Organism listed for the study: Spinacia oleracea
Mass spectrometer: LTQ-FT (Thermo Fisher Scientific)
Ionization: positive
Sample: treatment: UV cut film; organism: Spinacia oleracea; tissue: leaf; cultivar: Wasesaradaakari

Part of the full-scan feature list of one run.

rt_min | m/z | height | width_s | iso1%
32.71 | 394.911 | 8.2e3 | 14 | -
32.77 | 552.854 | 1.4e4 | 33 | -
32.80 | 308.001 | 1.7e4 | 18 | -
32.80 | 1393.276 | 1.4e4 | 11 | 71
32.80 | 348.570 | 1.3e4 | 9 | -
32.80 | 1305.416 | 1.3e4 | 9 | 56
32.80 | 232.385 | 8.6e3 | 7 | -
32.83 | 691.074 | 2.1e4 | 31 | -
32.83 | 789.793 | 1.6e4 | 14 | -
32.83 | 425.280 | 1.2e4 | 20 | -
32.86 | 382.030 | 9.4e3 | 66 | -
32.89 | 552.836 | 1.0e4 | 7 | -
32.92 | 541.282 | 2.4e4 | 21 | -
32.95 | 691.048 | 1.6e4 | 32 | -
32.95 | 552.844 | 1.3e4 | 22 | -
32.95 | 394.892 | 1.1e4 | 28 | -
32.95 | 502.587 | 1.0e4 | 28 | -
32.95 | 1382.053 | 1.0e4 | 13 | -
32.95 | 921.387 | 1.0e4 | 13 | -
32.95 | 1105.660 | 9.5e3 | 17 | -
32.98 | 460.706 | 9.8e3 | 43 | -
32.98 | 470.358 | 9.1e3 | 125 | -
33.02 | 309.998 | 1.5e4 | 10 | -
33.08 | 469.280 | 2.1e4 | 10 | -
33.08 | 1314.709 | 1.4e4 | 8 | -
33.08 | 671.327 | 1.4e4 | 10 | -
33.08 | 687.300 | 9.2e3 | 10 | -
33.08 | 325.237 | 8.8e3 | 10 | -
33.08 | 324.671 | 8.7e3 | 8 | -
33.11 | 1257.621 | 1.6e4 | 10 | 98
33.11 | 675.267 | 1.3e4 | 8 | -
33.11 | 1134.587 | 1.1e4 | 10 | 129
33.11 | 189.017 | 8.5e3 | 103 | -
33.14 | 614.315 | 1.2e4 | 8 | -
33.14 | 691.103 | 1.2e4 | 11 | -
33.14 | 667.131 | 1.1e4 | 11 | -
33.18 | 394.923 | 1.1e4 | 6 | -
33.21 | 921.419 | 1.1e4 | 32 | -
33.24 | 691.075 | 1.8e4 | 15 | -
33.24 | 614.290 | 1.8e4 | 28 | -
33.30 | 541.282 | 2.5e4 | 43 | -
33.30 | 552.870 | 1.3e4 | 9 | -
33.30 | 460.728 | 9.8e3 | 26 | -
33.33 | 308.001 | 1.5e4 | 35 | -
33.33 | 1382.088 | 8.8e3 | 13 | -
33.33 | 541.613 | 8.5e3 | 24 | -
33.33 | 368.577 | 8.3e3 | 17 | -
33.36 | 691.064 | 1.7e4 | 11 | -
33.36 | 236.183 | 1.3e4 | 50 | -
33.36 | 789.778 | 1.3e4 | 17 | -
33.36 | 425.275 | 1.1e4 | 17 | -
33.36 | 460.714 | 1.1e4 | 13 | -
33.42 | 425.269 | 8.5e3 | 17 | -
33.42 | 745.273 | 8.1e3 | 9 | -
33.45 | 691.083 | 1.8e4 | 18 | -
33.45 | 309.998 | 1.8e4 | 17 | -
33.48 | 681.147 | 2.0e4 | 9 | -
33.48 | 614.303 | 1.3e4 | 13 | -
33.48 | 921.436 | 1.1e4 | 20 | -
33.48 | 304.640 | 1.0e4 | 23 | 38
33.48 | 1105.718 | 9.6e3 | 15 | -
33.48 | 502.609 | 8.3e3 | 38 | -
33.52 | 697.141 | 2.9e4 | 11 | 39
33.52 | 691.092 | 1.3e4 | 17 | -
33.52 | 502.615 | 7.9e3 | 13 | -
33.55 | 614.312 | 1.3e4 | 11 | -
33.55 | 552.877 | 1.2e4 | 9 | -
33.55 | 789.820 | 1.0e4 | 17 | -
33.55 | 460.736 | 8.5e3 | 11 | -
33.58 | 394.912 | 8.2e3 | 15 | -
33.61 | 691.077 | 2.1e4 | 30 | -
33.61 | 614.294 | 1.8e4 | 15 | -
33.61 | 552.868 | 1.6e4 | 19 | -
33.61 | 789.798 | 1.5e4 | 11 | -
33.61 | 502.603 | 1.3e4 | 7 | -
33.61 | 394.908 | 1.3e4 | 43 | -
33.61 | 425.279 | 1.2e4 | 17 | -
33.61 | 460.721 | 1.1e4 | 19 | -
33.61 | 1105.700 | 1.1e4 | 7 | -
33.61 | 368.580 | 8.1e3 | 28 | -
33.64 | 309.998 | 1.5e4 | 19 | 14
33.67 | 552.839 | 1.4e4 | 15 | -
33.67 | 382.030 | 8.9e3 | 33 | -
33.67 | 378.030 | 8.7e3 | 82 | -
33.70 | 671.326 | 1.9e4 | 11 | 37
33.70 | 1257.620 | 1.8e4 | 11 | 84
33.70 | 631.334 | 1.6e4 | 8 | -
33.70 | 324.671 | 1.5e4 | 8 | -
33.70 | 308.001 | 1.3e4 | 9 | 29
33.70 | 687.300 | 1.2e4 | 11 | -
33.70 | 1134.588 | 9.7e3 | 9 | 108
33.70 | 325.238 | 8.9e3 | 10 | -
33.70 | 394.899 | 8.8e3 | 11 | -
33.70 | 998.455 | 8.2e3 | 10 | -
33.73 | 614.273 | 1.7e4 | 17 | -
33.73 | 789.773 | 1.5e4 | 15 | -
33.73 | 502.589 | 1.1e4 | 39 | -
33.77 | 614.263 | 1.7e4 | 15 | -
33.77 | 691.043 | 1.7e4 | 13 | -
33.77 | 789.755 | 1.1e4 | 10 | -
33.77 | 921.373 | 1.0e4 | 10 | -
33.77 | 502.581 | 9.2e3 | 11 | -
33.77 | 394.889 | 8.9e3 | 11 | -
33.80 | 691.054 | 1.8e4 | 11 | -
33.80 | 921.395 | 1.1e4 | 13 | -
33.80 | 541.616 | 9.9e3 | 17 | -
33.83 | 651.136 | 2.9e4 | 11 | 35
33.83 | 541.282 | 2.7e4 | 64 | -
33.89 | 691.066 | 1.7e4 | 21 | -
33.92 | 552.854 | 1.4e4 | 19 | -
33.92 | 309.998 | 1.3e4 | 21 | -
33.92 | 308.001 | 1.3e4 | 23 | -
33.92 | 1105.677 | 1.0e4 | 22 | -
33.96 | 665.391 | 1.2e4 | 9 | 44
34.02 | 502.595 | 1.2e4 | 34 | -
34.08 | 551.353 | 1.8e4 | 56 | -
34.08 | 614.253 | 1.8e4 | 18 | -
34.08 | 552.835 | 1.5e4 | 13 | -
34.08 | 502.579 | 1.2e4 | 15 | -
34.08 | 460.696 | 9.2e3 | 13 | -
34.08 | 541.615 | 8.5e3 | 13 | -
34.08 | 188.019 | 8.4e3 | 28 | -
34.11 | 821.419 | 2.0e4 | 9 | 53
34.11 | 839.428 | 1.1e4 | 7 | 34
34.11 | 856.456 | 9.1e3 | 17 | -
34.14 | 309.998 | 1.2e4 | 11 | -
34.14 | 921.369 | 1.0e4 | 13 | -
34.14 | 552.827 | 9.0e3 | 15 | -
34.17 | 318.301 | 8.7e3 | 7 | -
34.20 | 394.892 | 1.1e4 | 58 | -
34.23 | 691.027 | 1.7e4 | 17 | -
34.23 | 298.274 | 9.7e3 | 7 | -
34.23 | 460.690 | 9.3e3 | 17 | -
34.23 | 502.571 | 8.8e3 | 17 | -
34.26 | 502.587 | 9.6e3 | 33 | -
34.30 | 789.768 | 1.4e4 | 22 | -
34.30 | 345.061 | 1.3e4 | 15 | -
34.30 | 921.386 | 1.1e4 | 17 | -
34.33 | 913.481 | 1.1e4 | 9 | -
34.33 | 1021.739 | 8.4e3 | 9 | -
34.36 | 1276.674 | 2.0e4 | 11 | 203
34.36 | 614.265 | 1.7e4 | 17 | -
34.36 | 541.275 | 8.8e3 | 18 | -
34.39 | 236.184 | 2.4e4 | 9 | 13
34.39 | 309.998 | 1.7e4 | 15 | -
34.39 | 552.842 | 1.5e4 | 26 | -
34.39 | 1105.651 | 1.2e4 | 30 | -
34.39 | 502.582 | 1.1e4 | 11 | -
34.39 | 394.887 | 1.1e4 | 30 | -
34.39 | 425.262 | 1.1e4 | 28 | -
34.39 | 460.702 | 1.1e4 | 26 | -
34.39 | 1276.422 | 9.9e3 | 9 | -
34.39 | 1288.920 | 8.8e3 | 11 | -
34.39 | 378.030 | 8.4e3 | 26 | -
34.42 | 249.206 | 8.1e3 | 19 | -
34.45 | 448.247 | 1.9e4 | 9 | -
34.48 | 691.067 | 2.0e4 | 11 | -
34.48 | 552.859 | 1.7e4 | 9 | -
34.48 | 394.902 | 1.2e4 | 19 | -
34.48 | 921.415 | 1.2e4 | 28 | -
34.48 | 1105.690 | 1.1e4 | 8 | -
34.48 | 460.719 | 1.1e4 | 9 | -
34.48 | 1382.094 | 1.1e4 | 8 | -
34.48 | 502.599 | 1.1e4 | 15 | -
34.51 | 541.616 | 8.6e3 | 26 | -
34.57 | 789.796 | 1.6e4 | 13 | -
34.61 | 614.293 | 1.8e4 | 15 | -
34.61 | 552.868 | 1.5e4 | 21 | -
34.61 | 394.909 | 1.3e4 | 15 | -
34.61 | 1382.104 | 1.1e4 | 29 | -
34.61 | 502.607 | 1.1e4 | 27 | -
34.61 | 460.725 | 9.9e3 | 19 | -
34.61 | 368.584 | 8.3e3 | 17 | -
34.64 | 839.372 | 1.8e4 | 44 | 47
34.64 | 1105.710 | 1.0e4 | 15 | -
34.67 | 614.287 | 1.9e4 | 21 | -
34.67 | 394.905 | 1.4e4 | 14 | -
34.67 | 425.281 | 1.3e4 | 10 | -
34.67 | 368.578 | 1.0e4 | 17 | -
34.70 | 236.184 | 2.4e4 | 17 | -
34.70 | 651.135 | 8.4e3 | 12 | -
34.70 | 394.891 | 8.0e3 | 14 | -
34.70 | 715.577 | 8.0e3 | 25 | -
34.74 | 856.455 | 2.0e4 | 10 | 41
34.74 | 691.085 | 1.7e4 | 10 | -
34.74 | 842.419 | 1.3e4 | 27 | 51
34.74 | 677.376 | 9.7e3 | 10 | -
34.74 | 500.278 | 8.0e3 | 10 | -
34.80 | 308.001 | 1.6e4 | 18 | -
34.80 | 470.357 | 8.1e3 | 14 | -
34.83 | 614.275 | 1.6e4 | 12 | -
34.83 | 691.050 | 1.5e4 | 6 | -
34.83 | 552.843 | 1.4e4 | 15 | -
34.83 | 789.769 | 1.3e4 | 21 | -
34.83 | 394.894 | 1.0e4 | 16 | -
34.83 | 425.270 | 9.6e3 | 10 | -
34.83 | 502.586 | 9.1e3 | 15 | -
34.86 | 551.854 | 1.0e4 | 34 | -
34.86 | 541.612 | 1.0e4 | 10 | -
34.86 | 711.157 | 8.6e3 | 14 | -
34.90 | 789.818 | 1.4e4 | 19 | -
34.93 | 236.184 | 2.5e4 | 29 | -
34.93 | 336.290 | 1.9e4 | 8 | -
34.93 | 614.308 | 1.7e4 | 23 | -
34.93 | 789.831 | 1.3e4 | 12 | -
34.93 | 502.620 | 1.1e4 | 12 | -
34.93 | 460.735 | 9.9e3 | 21 | -
34.96 | 691.093 | 1.7e4 | 14 | -
34.96 | 921.445 | 1.1e4 | 17 | -
35.00 | 541.282 | 2.2e4 | 16 | -
35.00 | 614.301 | 1.6e4 | 10 | -
35.00 | 552.877 | 1.5e4 | 17 | -
35.00 | 789.807 | 1.4e4 | 14 | -
35.00 | 502.613 | 1.1e4 | 8 | -
35.00 | 425.289 | 9.1e3 | 15 | -
35.03 | 394.911 | 9.8e3 | 14 | -
35.12 | 681.146 | 1.7e4 | 11 | 34
35.16 | 812.421 | 1.2e4 | 28 | -
35.19 | 691.060 | 1.9e4 | 19 | -
35.19 | 614.280 | 1.9e4 | 15 | -
35.19 | 789.778 | 1.6e4 | 19 | -
35.19 | 552.848 | 1.6e4 | 19 | -
35.19 | 425.274 | 1.2e4 | 45 | -
35.19 | 460.714 | 1.1e4 | 24 | -
35.19 | 368.573 | 9.0e3 | 13 | -
35.22 | 350.117 | 2.8e4 | 19 | 19
35.25 | 691.071 | 1.8e4 | 36 | -
35.25 | 394.899 | 1.3e4 | 28 | -
35.25 | 921.409 | 1.1e4 | 24 | -
35.25 | 539.604 | 8.0e3 | 60 | -
35.28 | 614.297 | 2.3e4 | 7 | -
35.28 | 691.083 | 2.0e4 | 9 | -
35.28 | 552.868 | 1.8e4 | 7 | -
35.28 | 789.805 | 1.6e4 | 7 | -
35.28 | 425.287 | 1.4e4 | 7 | -
35.28 | 394.907 | 1.4e4 | 9 | -
35.28 | 502.607 | 1.4e4 | 7 | -
35.28 | 470.358 | 9.9e3 | 59 | -
35.31 | 304.640 | 1.0e4 | 117 | -
35.31 | 541.616 | 8.5e3 | 37 | -
35.34 | 309.998 | 1.8e4 | 41 | -
35.34 | 308.001 | 1.8e4 | 17 | -
35.34 | 691.043 | 1.8e4 | 22 | -
35.34 | 394.890 | 1.2e4 | 35 | -
35.34 | 1382.073 | 1.1e4 | 15 | -
35.34 | 1105.648 | 9.4e3 | 26 | -
35.37 | 189.017 | 8.4e3 | 53 | -
35.40 | 394.884 | 8.0e3 | 28 | -
35.43 | 552.855 | 1.6e4 | 48 | -
35.46 | 490.294 | 2.3e4 | 9 | 30
35.46 | 617.421 | 2.0e4 | 11 | 31
35.49 | 350.117 | 2.7e4 | 13 | -
35.49 | 614.259 | 1.6e4 | 19 | -
35.49 | 789.755 | 1.3e4 | 15 | -
35.49 | 552.836 | 1.2e4 | 15 | -
35.49 | 502.579 | 9.4e3 | 17 | -
35.49 | 425.262 | 8.0e3 | 32 | -
35.53 | 308.001 | 1.5e4 | 13 | -
35.56 | 691.051 | 1.8e4 | 17 | -
35.56 | 614.270 | 1.7e4 | 30 | -
35.59 | 502.588 | 1.2e4 | 28 | -
35.59 | 651.360 | 1.0e4 | 9 | -
35.59 | 425.268 | 1.0e4 | 33 | -
35.59 | 382.030 | 9.8e3 | 60 | -
35.65 | 614.281 | 1.4e4 | 17 | -
35.68 | 649.396 | 2.7e4 | 11 | 41
35.68 | 541.282 | 2.6e4 | 74 | -
35.68 | 425.276 | 8.3e3 | 24 | -
35.68 | 378.030 | 8.0e3 | 33 | 39
35.71 | 236.184 | 2.7e4 | 22 | -
35.71 | 381.036 | 1.2e4 | 113 | -
35.74 | 460.708 | 1.2e4 | 32 | -
35.77 | 691.067 | 1.7e4 | 24 | -
35.77 | 921.413 | 1.1e4 | 17 | -
35.80 | 789.787 | 1.5e4 | 19 | -
35.80 | 395.243 | 1.4e4 | 9 | -
35.80 | 552.861 | 1.3e4 | 26 | -
35.80 | 1105.681 | 1.1e4 | 52 | -
35.80 | 812.423 | 9.4e3 | 15 | -
35.80 | 425.280 | 9.1e3 | 20 | -
35.83 | 486.291 | 9.8e3 | 44 | -
35.83 | 203.098 | 8.4e3 | 39 | -
35.87 | 308.001 | 1.6e4 | 21 | -
35.90 | 236.184 | 2.5e4 | 40 | -
35.90 | 614.298 | 2.0e4 | 12 | -
35.90 | 691.083 | 1.9e4 | 12 | -
35.90 | 368.581 | 9.8e3 | 30 | -
35.90 | 1141.661 | 8.4e3 | 164 | -
35.93 | 914.511 | 1.0e4 | 9 | 75
35.93 | 439.358 | 8.3e3 | 12 | -
35.93 | 382.030 | 8.3e3 | 30 | -
35.99 | 552.873 | 1.3e4 | 12 | -
35.99 | 378.030 | 8.1e3 | 24 | -
36.03 | 789.802 | 1.8e4 | 20 | -
36.03 | 1382.115 | 1.4e4 | 24 | -
36.03 | 1105.705 | 1.3e4 | 26 | -
36.03 | 394.906 | 1.2e4 | 16 | -
36.03 | 1461.434 | 1.0e4 | 12 | 110
36.03 | 394.917 | 9.9e3 | 18 | -
36.03 | 249.206 | 8.8e3 | 32 | -
36.03 | 1105.803 | 8.6e3 | 8 | -
36.06 | 1461.767 | 1.2e4 | 12 | -
36.06 | 1125.082 | 1.2e4 | 12 | -
36.06 | 460.737 | 1.0e4 | 16 | -
36.06 | 1092.265 | 9.5e3 | 14 | 76
36.06 | 1499.772 | 9.1e3 | 12 | -
36.06 | 1462.102 | 8.6e3 | 10 | -
36.06 | 1124.831 | 8.4e3 | 12 | 126
36.10 | 614.293 | 2.2e4 | 12 | -
36.10 | 617.421 | 2.2e4 | 16 | 45
36.10 | 691.077 | 2.1e4 | 16 | -
36.10 | 921.430 | 1.5e4 | 26 | -
36.10 | 502.607 | 1.4e4 | 14 | -
36.17 | 691.099 | 1.9e4 | 18 | -
36.17 | 552.882 | 1.6e4 | 16 | -
36.17 | 789.823 | 1.6e4 | 18 | -
36.17 | 502.621 | 1.1e4 | 18 | -
36.17 | 394.920 | 1.1e4 | 8 | -
36.23 | 460.729 | 9.5e3 | 18 | -
36.27 | 614.315 | 2.2e4 | 26 | -
36.27 | 225.796 | 1.6e4 | 6 | -
36.30 | 699.358 | 2.5e4 | 12 | 41
36.30 | 614.284 | 2.5e4 | 12 | -
36.30 | 1148.602 | 1.8e4 | 14 | 145
36.30 | 715.332 | 1.7e4 | 14 | 38
36.30 | 502.597 | 1.6e4 | 24 | -
36.30 | 460.718 | 1.3e4 | 39 | -
36.33 | 614.271 | 2.8e4 | 10 | -
36.33 | 225.796 | 2.7e4 | 8 | -
36.33 | 552.846 | 2.5e4 | 8 | -
36.33 | 394.894 | 1.9e4 | 12 | -
36.33 | 747.430 | 1.8e4 | 10 | -
36.33 | 460.707 | 1.7e4 | 10 | -
36.33 | 736.413 | 1.7e4 | 8 | -
36.33 | 502.589 | 1.7e4 | 10 | -
36.33 | 1485.768 | 1.6e4 | 10 | 97
36.33 | 338.693 | 1.5e4 | 12 | 26
36.33 | 1026.489 | 1.3e4 | 12 | -
36.33 | 347.200 | 9.3e3 | 8 | -
36.33 | 696.349 | 9.2e3 | 8 | -
36.33 | 345.532 | 8.2e3 | 8 | -
36.37 | 1132.743 | 2.0e4 | 22 | -
36.37 | 612.210 | 1.3e4 | 16 | -
36.37 | 610.213 | 1.2e4 | 12 | -
36.37 | 1054.407 | 1.2e4 | 12 | -
36.37 | 1052.411 | 1.0e4 | 10 | -
36.37 | 378.030 | 8.7e3 | 18 | -
36.40 | 1105.718 | 1.5e4 | 16 | -
36.40 | 1458.152 | 1.1e4 | 8 | 186
36.40 | 809.368 | 9.8e3 | 28 | -
36.43 | 368.576 | 1.1e4 | 22 | -
36.43 | 1232.622 | 8.2e3 | 10 | 122
36.47 | 691.067 | 1.9e4 | 16 | -
36.47 | 1105.698 | 1.3e4 | 20 | -
36.47 | 394.900 | 1.3e4 | 10 | -
36.47 | 425.276 | 1.2e4 | 26 | -
36.51 | 249.206 | 1.8e4 | 10 | 14
36.54 | 691.093 | 1.7e4 | 10 | -
36.54 | 309.998 | 1.7e4 | 34 | -
36.54 | 266.233 | 1.5e4 | 14 | -
36.57 | 840.403 | 2.3e4 | 28 | 45
36.64 | 249.206 | 1.7e4 | 8 | -
36.64 | 404.207 | 1.2e4 | 10 | -
36.64 | 425.279 | 1.0e4 | 23 | -
36.64 | 995.456 | 9.6e3 | 10 | 47
36.64 | 258.279 | 8.9e3 | 8 | -
36.67 | 762.213 | 2.5e4 | 12 | 47
36.67 | 387.181 | 1.7e4 | 10 | -
36.67 | 766.206 | 1.1e4 | 12 | -
36.76 | 350.117 | 2.6e4 | 36 | -
36.80 | 308.001 | 1.8e4 | 24 | 16
36.80 | 304.640 | 9.8e3 | 29 | 27
36.80 | 378.030 | 9.3e3 | 24 | -
36.80 | 203.098 | 8.3e3 | 56 | -
36.86 | 716.580 | 9.4e3 | 78 | -
36.86 | 541.617 | 8.6e3 | 27 | -
36.89 | 236.184 | 2.6e4 | 66 | -
36.89 | 1095.566 | 1.9e4 | 10 | 66
36.89 | 963.297 | 1.7e4 | 13 | -
36.89 | 1054.061 | 1.0e4 | 8 | -
36.93 | 225.795 | 1.1e4 | 9 | -
36.93 | 382.030 | 8.9e3 | 49 | -
36.96 | 1163.662 | 2.4e4 | 8 | 85
36.96 | 1181.690 | 1.1e4 | 9 | -
36.96 | 1126.690 | 8.1e3 | 13 | -
36.99 | 394.892 | 2.9e4 | 15 | -
36.99 | 1105.677 | 2.8e4 | 16 | -
36.99 | 921.401 | 2.7e4 | 14 | -
36.99 | 350.117 | 2.6e4 | 9 | -
36.99 | 502.590 | 2.5e4 | 7 | -
36.99 | 126.544 | 2.3e4 | 14 | -
36.99 | 394.897 | 2.2e4 | 19 | -
36.99 | 368.566 | 2.1e4 | 11 | -
36.99 | 747.429 | 1.9e4 | 11 | -
36.99 | 345.532 | 1.6e4 | 13 | -
36.99 | 253.080 | 1.6e4 | 9 | -
36.99 | 327.687 | 1.5e4 | 13 | -
36.99 | 1026.486 | 1.5e4 | 14 | 49
36.99 | 394.913 | 9.5e3 | 12 | -
36.99 | 541.275 | 8.7e3 | 15 | -
